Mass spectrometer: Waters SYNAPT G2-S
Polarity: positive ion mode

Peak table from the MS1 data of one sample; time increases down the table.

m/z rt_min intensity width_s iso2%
812.0715 13.31 6.8e3 12 -
786.6174 13.80 8.9e3 30 -
750.8644 13.80 8.4e3 16 -
841.9505 13.80 8.4e3 26 -
786.3826 13.80 7.7e3 51 -
848.5571 13.80 7.4e3 30 -
842.1510 13.80 7.4e3 30 -
825.7537 13.80 7.0e3 21 -
825.8448 13.80 6.9e3 26 -
832.4040 13.86 8.0e3 35 -
839.5036 13.95 2.6e4 26 32
839.4517 13.95 2.5e4 17 -
763.1818 13.95 2.5e4 21 -
839.4000 13.95 2.4e4 21 -
799.5741 13.95 2.3e4 12 -
799.4291 13.95 2.1e4 26 -
799.6234 13.95 2.1e4 17 -
839.6050 13.95 2.1e4 33 26
799.5287 13.95 2.0e4 21 -
763.3217 13.95 1.9e4 26 -
839.3572 13.95 1.8e4 30 -
839.6535 13.95 1.7e4 12 -
839.3025 13.95 1.7e4 14 -
763.2325 13.95 1.7e4 30 -
799.3803 13.95 1.6e4 17 -
799.4791 13.95 1.6e4 21 -
763.2744 13.95 1.5e4 21 -
730.0414 13.95 1.4e4 21 -
729.9555 13.95 1.4e4 33 -
839.7003 13.95 1.2e4 17 -
799.6710 13.95 1.2e4 26 -
799.8099 13.95 1.0e4 26 -
763.4138 13.95 1.0e4 17 -
730.2205 13.95 9.5e3 17 -
730.0887 13.95 8.8e3 30 -
801.3818 13.95 8.1e3 38 -
763.0407 13.95 7.7e3 30 -
800.3391 13.95 7.4e3 14 -
808.8404 14.01 1.3e4 26 34
808.7996 14.01 1.3e4 38 -
808.6451 14.01 1.1e4 22 -
808.9957 14.01 1.1e4 30 -
808.7475 14.09 1.4e4 22 -
808.9458 14.09 1.1e4 46 -
808.8988 14.09 1.0e4 26 31
808.8509 14.09 8.2e3 30 -
705.1823 14.24 9.1e4 12 -
689.2086 14.24 4.8e4 12 -
792.0698 14.44 9.1e3 21 -
762.1269 14.44 8.9e3 25 -
761.9857 14.44 7.7e3 16 -
846.0604 14.65 7.9e3 50 -
845.9604 14.73 6.9e3 110 -
770.7321 14.79 1.0e4 30 -
770.5625 14.79 1.0e4 17 -
660.6261 14.79 6.8e3 26 -
769.2368 14.93 7.6e3 26 -
765.0849 14.93 7.0e3 21 -
769.1494 15.14 8.1e3 59 -
605.3082 15.22 3.9e4 16 -
172.1085 15.28 1.2e4 17 -
404.1746 15.34 3.0e4 21 -
360.1848 15.34 1.4e4 21 -
442.1305 15.34 1.0e4 21 14
832.2384 15.42 7.9e4 24 66
266.1597 15.42 1.6e4 20 -
203.1506 15.48 1.2e5 29 -
116.0712 15.48 8.4e3 37 -
158.1292 15.48 7.6e3 29 -
841.6646 15.76 1.1e4 25 -
815.6489 15.76 1.0e4 25 -
341.0176 15.76 7.5e3 131 -
789.6327 15.76 7.4e3 20 27
429.0882 15.76 7.3e3 119 -
355.0694 15.82 1.6e4 123 24
281.0510 15.82 1.2e4 143 17
829.6655 15.82 1.1e4 20 -
803.6485 15.82 8.8e3 25 17
843.6799 15.90 1.7e4 29 -
817.6643 15.90 1.5e4 29 20
822.7515 15.90 8.0e3 25 -
831.6801 15.96 1.4e4 29 -
848.7680 15.96 7.1e3 25 -
796.7360 15.96 7.0e3 25 15
824.7672 16.04 8.3e3 29 15
551.5019 16.04 6.9e3 37 7
810.7517 16.04 6.9e3 25 10
845.6948 16.10 1.5e4 29 25
761.2185 17.05 1.6e4 246 -
758.2199 17.13 6.3e4 241 58
684.2014 17.33 5.6e4 233 47
612.1815 17.39 1.1e4 291 -
762.2169 17.61 7.5e3 238 14
610.1827 18.29 2.4e4 291 -
